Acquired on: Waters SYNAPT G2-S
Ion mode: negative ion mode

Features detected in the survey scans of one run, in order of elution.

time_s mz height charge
84 351.077 8.6e2 -
84 511.116 7.2e2 -
84 279.994 6.6e2 -
84 186.022 6.5e2 -
84 418.168 6.4e2 -
84 171.027 6.4e2 -
84 436.144 5.1e2 -
84 614.163 4.7e2 -
84 599.276 4.6e2 -
84 377.090 4.2e2 -
84 481.109 4.0e2 -
85 430.222 1.5e3 1
85 288.053 1.5e3 1
85 230.012 1.0e3 -
85 394.104 8.5e2 -
85 546.176 7.6e2 -
85 562.268 7.4e2 -
85 477.179 6.9e2 -
85 545.168 4.7e2 -
85 699.252 4.4e2 -
86 446.194 3.6e3 1
86 361.106 3.6e3 -
86 345.134 2.0e3 1
86 504.226 1.9e3 1
86 436.239 1.8e3 1
86 419.138 1.8e3 -
86 351.150 1.2e3 -
86 572.214 1.2e3 -
86 589.315 8.1e2 1
86 487.125 7.7e2 -
86 657.302 6.7e2 1
86 582.170 6.0e2 -
86 477.152 5.7e2 -
86 250.037 5.6e2 -
86 498.210 5.5e2 -
86 599.269 5.4e2 -
86 640.200 5.3e2 -
86 630.256 5.0e2 -
86 318.086 4.9e2 -
86 667.257 4.8e2 -
86 583.299 4.6e2 -
87 315.100 1.4e3 -
87 276.017 1.3e3 1
87 325.999 8.4e2 -
87 498.073 8.2e2 1
87 413.120 6.3e2 -
87 266.061 5.6e2 -
87 387.121 5.1e2 -
87 794.282 4.4e2 -
87 862.272 4.3e2 -
88 476.091 2.8e3 1
88 445.215 2.2e3 1
88 709.199 9.8e2 -
88 405.113 9.5e2 -
88 334.048 7.5e2 -
88 778.189 7.1e2 -
88 328.032 7.0e2 -
88 777.181 5.3e2 -
88 377.165 4.8e2 -
88 478.107 4.7e2 -
88 284.111 4.6e2 -
90 556.122 1.9e3 -
90 137.036 9.2e2 -
90 624.109 6.7e2 -
90 546.093 4.4e2 -
91 488.136 3.5e3 -
91 346.055 2.8e3 1
91 520.073 7.3e2 -
91 355.184 7.2e2 -
91 320.046 4.9e2 -
92 641.211 1.9e3 1
92 726.302 1.2e3 1
92 211.001 1.1e3 -
92 567.207 8.8e2 -
92 931.269 7.2e2 -
92 380.089 5.5e2 -
92 635.194 5.4e2 -
92 741.137 4.6e2 -
92 720.283 4.6e2 -
92 669.149 4.5e2 -
92 356.125 4.4e2 -
92 772.172 4.4e2 -
92 448.200 4.3e2 -
92 1016.358 4.0e2 -
93 573.224 3.7e3 1
93 295.127 3.4e3 1
93 452.086 2.9e3 1
93 863.283 1.7e3 1
93 387.022 1.3e3 -
93 605.163 1.2e3 -
93 794.289 7.8e2 1
93 583.180 7.6e2 -
93 735.275 7.3e2 -
93 356.968 7.1e2 -
93 1068.253 6.1e2 -
93 764.128 5.9e2 -
93 405.065 4.7e2 -
93 857.269 4.6e2 -
93 307.090 4.6e2 -
93 427.098 4.6e2 -
94 589.071 3.1e3 -
94 611.053 2.7e3 1
94 778.197 2.4e3 1
94 387.030 1.7e3 -
94 535.153 1.6e3 -
94 1137.255 1.5e3 -
94 482.119 1.3e3 -
94 1000.269 1.3e3 -
94 722.174 1.2e3 -
94 704.191 1.1e3 -
94 901.113 1.1e3 -
94 588.062 1.1e3 -
94 915.180 1.1e3 1
94 869.175 1.1e3 -
94 414.069 1.0e3 -
94 863.167 9.7e2 -
94 573.109 8.7e2 -
94 585.185 8.6e2 -
94 489.139 8.4e2 -
94 573.129 7.5e2 -
94 92.025 7.4e2 -
94 552.191 7.1e2 1
94 326.034 6.1e2 -
94 636.116 6.0e2 1
94 841.179 5.8e2 -
94 457.178 5.5e2 -
94 742.145 5.3e2 -
94 917.205 5.0e2 -
95 379.086 2.2e3 -
95 872.262 2.1e3 1
95 325.106 2.1e3 1
95 615.092 1.5e3 1
95 572.145 1.3e3 -
95 619.102 1.1e3 -
95 846.178 9.0e2 -
95 579.115 6.2e2 -
95 492.169 6.0e2 -
95 1162.322 5.3e2 -
95 550.106 5.2e2 -
95 862.206 4.9e2 -
95 323.007 4.3e2 -
95 879.129 4.1e2 -
95 1009.247 4.0e2 -
96 693.108 2.9e3 1
96 719.185 1.4e3 1
96 366.997 1.4e3 1
96 434.128 6.9e2 -
96 697.203 5.9e2 -
96 514.152 5.4e2 -
96 647.103 5.1e2 -
96 413.003 4.9e2 -
96 983.163 4.8e2 -
97 393.102 4.1e3 -
97 403.047 2.0e3 1
97 471.034 2.0e3 -
97 397.030 1.6e3 -
97 539.022 1.5e3 -
97 591.177 1.1e3 1
97 202.108 9.7e2 -
97 607.266 9.0e2 -
97 650.187 6.7e2 -
97 465.017 5.9e2 -
97 456.967 5.0e2 -
97 226.108 4.9e2 -
97 493.015 4.5e2 -
97 582.137 4.4e2 -
97 533.003 4.4e2 -
97 761.088 4.1e2 -
98 350.071 1.6e3 -
98 103.040 1.3e3 -
98 292.077 9.5e2 -
98 360.064 8.0e2 -
98 418.167 7.6e2 -
98 171.027 7.0e2 -
98 334.049 6.4e2 -
98 150.042 6.2e2 -
98 292.140 6.1e2 -
98 350.098 5.6e2 -
98 328.137 5.4e2 -
98 787.172 5.1e2 -
98 402.037 4.9e2 -
98 215.053 4.5e2 -
98 357.187 4.1e2 -
99 360.127 2.0e3 1
99 224.090 1.1e3 -
99 270.094 9.4e2 -
99 224.058 8.4e2 -
99 744.251 7.4e2 -
99 314.121 6.7e2 -
99 305.051 5.5e2 -
99 316.047 4.3e2 -
101 451.105 2.8e3 1
101 487.083 1.1e3 -
101 286.060 7.8e2 -
101 701.073 6.3e2 -
101 619.019 4.8e2 -
101 138.056 4.5e2 -
101 529.045 4.1e2 -
102 405.095 2.6e3 1
102 565.098 2.5e3 1
102 587.080 1.4e3 1
102 473.082 9.9e2 -
102 633.087 9.2e2 1
102 182.046 7.9e2 -
102 551.031 7.5e2 -
102 529.053 6.2e2 -
102 881.238 5.3e2 -
102 465.102 5.2e2 -
102 581.065 4.6e2 -
103 519.093 2.3e3 -
103 655.066 9.9e2 -
103 428.050 4.9e2 -
103 541.138 4.6e2 -
104 144.067 1.0e3 -
104 172.062 9.4e2 -
104 454.192 4.6e2 -
104 555.069 4.1e2 -
105 237.091 1.4e3 -
105 212.053 4.6e2 -
107 226.877 4.5e2 -
107 228.892 4.3e2 -
108 166.911 9.4e2 -
108 184.877 6.3e2 -
109 591.176 1.0e3 1
109 289.885 6.5e2 -
109 212.054 6.0e2 -
109 145.050 5.4e2 -
110 137.036 4.5e2 -
110 218.982 4.5e2 -
110 271.036 4.3e2 -
112 240.910 9.5e2 -
112 203.049 5.3e2 -
113 534.840 4.7e2 -
113 471.036 4.2e2 -
114 304.913 4.5e2 -
115 378.917 1.2e3 -
115 452.921 9.2e2 -
115 198.041 5.1e2 -
115 226.877 4.9e2 -
116 242.943 1.5e3 -
116 310.930 7.6e2 -
116 244.887 6.2e2 -
116 272.882 6.1e2 -
116 466.853 5.6e2 -
116 430.838 5.6e2 -
116 326.902 5.2e2 -
116 394.890 5.1e2 -
116 238.931 4.2e2 -
116 164.928 4.0e2 -
117 384.934 1.3e3 -
118 194.905 1.7e3 -
118 150.916 1.0e3 -
118 330.880 9.8e2 -
118 398.866 9.1e2 -
118 514.891 4.5e2 -
119 316.947 1.9e3 -
119 148.900 6.6e2 -
119 102.957 5.1e2 -
119 588.894 4.9e2 -
119 518.869 4.5e2 -
119 196.920 4.0e2 -
120 520.909 5.9e2 -
120 221.003 5.7e2 -
121 446.904 5.2e2 -
121 254.916 4.5e2 -
121 460.835 4.1e2 -
123 153.017 6.9e2 -
124 435.006 6.2e2 -
124 382.992 5.3e2 -
124 430.000 4.4e2 -
125 367.020 1.3e3 -
125 470.128 1.2e3 1
125 341.026 8.5e2 -
125 404.973 7.6e2 -
125 509.011 7.1e2 -
125 450.881 5.2e2 -
125 589.122 4.9e2 -
126 305.050 4.2e3 1
126 343.022 4.6e2 -
127 190.928 5.5e2 -
130 445.119 5.2e2 -
131 497.991 1.0e3 -
131 186.930 4.6e2 -
131 243.073 4.4e2 -
134 563.944 3.9e2 -
136 429.074 5.5e2 -
138 284.071 1.4e3 -
139 134.047 4.2e3 -
139 266.089 2.0e3 -
139 312.094 1.3e3 -
139 431.167 5.6e2 -
140 441.023 5.6e2 -
141 274.024 4.8e2 -
141 233.029 4.3e2 -
141 340.871 4.1e2 -
142 267.095 5.8e2 -
143 144.067 2.4e3 -
143 331.127 2.1e3 1
143 212.054 1.3e3 -
143 74.025 4.1e2 -
147 240.910 6.4e2 -
147 237.090 4.5e2 -
148 365.134 6.5e2 -
148 437.023 4.4e2 -
150 504.007 1.2e3 1
150 633.964 5.8e2 -
151 639.982 7.9e2 -
151 258.038 7.0e2 -
152 144.046 8.1e2 -
152 394.138 7.4e2 1
152 565.978 6.4e2 -
152 377.110 5.3e2 -
152 277.088 4.0e2 -
153 368.033 3.2e3 -
153 358.005 4.4e2 -
153 425.991 4.4e2 -
153 821.027 4.0e2 -
153 146.061 4.0e2 -
154 436.020 2.6e3 -
154 430.004 9.7e2 1
154 263.997 8.9e2 -
154 591.176 8.0e2 -
154 584.161 4.3e2 -
154 473.151 4.2e2 -
156 538.192 4.1e3 1
156 606.179 4.1e3 1
156 419.119 3.6e3 1
156 674.167 3.2e3 1
156 413.102 2.9e3 1
156 222.030 2.9e3 1
156 299.063 1.9e3 -
156 429.074 1.8e3 1
156 742.153 1.5e3 1
156 72.009 1.4e3 -
156 532.175 1.4e3 -
156 548.147 1.1e3 -
156 310.002 9.8e2 1
156 617.063 9.5e2 1
156 359.984 9.1e2 -
156 549.078 9.1e2 -
156 691.067 8.9e2 1
156 810.139 8.2e2 -
156 151.027 8.1e2 -
156 373.990 5.8e2 -
156 633.037 5.4e2 -
156 787.219 4.3e2 -
156 701.023 4.2e2 -
157 555.093 3.7e3 1
157 276.085 2.5e3 -
157 405.164 2.4e3 1
157 103.055 2.3e3 1
157 725.253 2.0e3 -
157 300.046 1.9e3 1
157 623.080 1.9e3 1
157 793.238 1.7e3 -
157 481.089 1.4e3 1
157 513.184 1.2e3 1
157 600.162 8.9e2 -
157 861.225 8.4e2 -
157 341.083 7.7e2 -
157 736.135 7.7e2 1
157 369.037 5.8e2 -
157 759.055 5.6e2 1
157 668.149 5.4e2 1
157 685.049 5.2e2 -
157 477.078 4.7e2 -
157 167.021 4.0e2 -
158 362.016 1.9e3 -
158 571.994 1.0e3 -
158 284.028 4.4e2 -
161 456.898 4.2e2 -
162 339.867 1.1e3 1
163 592.871 4.4e2 -
164 348.106 3.9e2 -
165 394.111 2.4e3 1
165 326.062 1.0e3 1
165 304.080 6.7e2 -
165 278.104 4.2e2 -
167 566.122 3.1e3 -
167 588.102 1.4e3 -
167 166.911 9.3e2 -
167 462.036 8.2e2 1
167 466.854 5.1e2 -
167 524.005 4.0e2 -
168 258.075 1.8e3 -
168 265.083 1.2e3 -
168 151.026 7.9e2 -
168 320.045 7.7e2 -
168 530.024 4.7e2 -
168 290.948 4.1e2 -
169 394.049 1.2e3 1
169 236.093 1.0e3 -
169 326.125 6.8e2 -
169 244.888 6.0e2 -
169 162.894 4.9e2 -
169 321.857 4.6e2 -
169 232.924 4.0e2 -
170 355.052 5.7e2 -
170 384.082 5.0e2 -
170 287.065 4.3e2 -
